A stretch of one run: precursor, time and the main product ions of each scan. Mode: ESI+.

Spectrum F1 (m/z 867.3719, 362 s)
peak_mz: 453.1656 454.1705 455.1685 437.1917 456.1755 438.1989
relative abundance: 100 30 13 6 6 5

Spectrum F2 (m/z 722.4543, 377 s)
peak_mz: 437.1906 438.1914 439.1931 529.6208 311.1225 84.0780 309.1508 681.1293 510.1359 540.4727 173.0981 436.1966 384.8433 98.9820
relative abundance: 100 28 11 8 8 7 7 7 7 7 6 6 6 6

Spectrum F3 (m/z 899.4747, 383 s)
peak_mz: 219.1359 347.2266 350.1357 462.2530 522.2204 129.0992 203.0649 504.2022 451.1830 685.3381 437.1910 669.2880 573.3010 120.0960
relative abundance: 100 40 36 32 31 27 26 26 24 24 23 22 18 18

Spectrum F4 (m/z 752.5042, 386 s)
peak_mz: 437.1903 338.2995 438.1955 337.1023 439.1954 338.1035 184.0682 339.2999 340.9386 139.9708 328.9471 331.9793 120.0828 354.9993
relative abundance: 100 39 30 19 10 7 7 6 6 6 6 6 5 5

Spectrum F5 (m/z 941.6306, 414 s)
peak_mz: 504.3407 502.3234 505.3416 104.1052 482.3608 503.3251 445.2667 443.2522 460.2795 481.3439 483.3583 482.2657 483.2743 507.2623
relative abundance: 100 36 33 27 23 12 11 10 10 9 9 8 8 8

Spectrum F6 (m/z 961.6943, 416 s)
peak_mz: 480.3420 502.3250 522.3588 481.3478 482.3601 504.3362 483.3588 505.3409 523.3475 959.6848 104.1067 184.0741 524.3692 503.3355
relative abundance: 100 59 50 48 47 32 26 20 20 18 18 16 14 13

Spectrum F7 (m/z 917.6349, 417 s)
peak_mz: 480.3441 481.3502 104.1079 482.3623 483.3585 502.3219 504.3398 484.3567 482.2657 544.3359 187.1424 204.0846 438.2919 562.2757
relative abundance: 100 42 36 28 20 15 12 11 10 10 9 9 8 8

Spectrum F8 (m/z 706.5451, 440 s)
peak_mz: 364.2797 184.0734 365.2810 465.2481 433.2245 366.2786 505.2181 111.8824 49.9817 86.0987 367.4178 176.0792 182.0940 305.2552
relative abundance: 100 58 23 12 10 10 10 10 9 9 8 8 8 8

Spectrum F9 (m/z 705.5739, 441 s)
peak_mz: 184.0726 364.2811 365.2799 185.0747 465.2375 185.1270 377.1447 466.2433 526.2862 387.3546 608.2029 555.2592 645.2900 164.9291
relative abundance: 100 55 24 15 9 9 8 8 8 8 8 8 7 7

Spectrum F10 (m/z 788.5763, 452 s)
peak_mz: 488.3114 184.0730 445.2671 489.3149 605.5504 446.2718 185.0767 312.3219 490.3165 427.2514 428.2529 466.1080 786.6152 466.3343
relative abundance: 100 66 47 41 15 12 10 8 7 7 6 6 5 5

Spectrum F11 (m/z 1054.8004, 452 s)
peak_mz: 754.5319 755.5426 756.5416 488.3131 695.4601 206.0629 355.2167 633.5181 489.3091 560.3910 323.2398 922.0107 86.0967 550.3936
relative abundance: 100 48 15 14 12 9 9 8 8 8 8 8 7 7

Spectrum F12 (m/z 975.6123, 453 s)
peak_mz: 510.2935 511.2965 466.3281 512.2933 510.3943 229.2292 524.3746 449.2368 489.3064 306.2417 365.2338 464.7527 104.8962 509.3886
relative abundance: 100 48 19 15 13 11 10 10 10 10 10 10 10 10

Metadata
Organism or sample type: Homo sapiens
MS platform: maXis
Study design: Cross-sectional and some longitudinal sputum samples from adult patients were profiled by untargeted LC-MS/MS to relate sputum metabolome to disease severity and microbiome. Samples were extracted with ethyl acetate/methanol and with ethanol.
Sample: method: C18 reversed-phase, positive ESI, maXis qTOF; material: sputum
Study: Cross Sectional CF Sputum Samples
Repository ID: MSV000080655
